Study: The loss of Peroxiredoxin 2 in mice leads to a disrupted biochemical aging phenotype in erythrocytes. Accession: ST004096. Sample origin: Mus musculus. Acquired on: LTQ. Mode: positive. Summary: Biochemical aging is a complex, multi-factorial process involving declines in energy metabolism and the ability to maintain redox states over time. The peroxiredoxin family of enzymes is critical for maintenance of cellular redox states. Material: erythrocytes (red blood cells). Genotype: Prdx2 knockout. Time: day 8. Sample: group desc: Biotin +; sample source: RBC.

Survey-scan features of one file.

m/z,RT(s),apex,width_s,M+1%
105.0,32,1.2e5,4,13
119.0,32,9.3e4,4,-
150.9,33,2.3e5,4,-
166.9,33,1.2e5,4,-
133.0,34,1.0e5,4,15
147.1,34,3.1e5,2,14
146.2,34,1.1e5,5,-
378.7,36,1.0e5,4,-
598.6,37,1.2e5,4,12
766.5,38,1.0e5,4,32
190.8,38,8.9e5,4,3
152.8,38,3.2e5,4,-
478.7,38,2.5e5,4,12
630.5,38,2.0e5,3,19
546.6,38,2.0e5,4,23
614.5,38,1.7e5,4,16
646.5,38,1.7e5,3,21
698.5,38,1.5e5,4,-
682.5,38,1.4e5,3,22
714.4,38,1.3e5,3,25
782.4,38,1.3e5,2,27
125.0,38,1.2e5,4,-
290.8,38,9.4e4,3,-
107.0,38,1.1e6,4,2
123.0,38,7.1e5,4,-
168.8,38,5.0e5,4,-
258.9,38,4.1e5,4,6
326.7,38,3.7e5,4,8
242.9,38,3.1e5,4,-
342.7,38,2.9e5,4,-
274.8,38,2.9e5,3,-
206.9,38,2.6e5,3,10
494.6,38,2.3e5,3,14
227.0,38,2.2e5,4,-
410.7,38,2.2e5,4,-
159.0,38,2.2e5,5,-
310.8,38,2.1e5,4,8
562.5,38,2.0e5,3,21
462.7,38,1.8e5,4,-
426.6,38,1.4e5,3,-
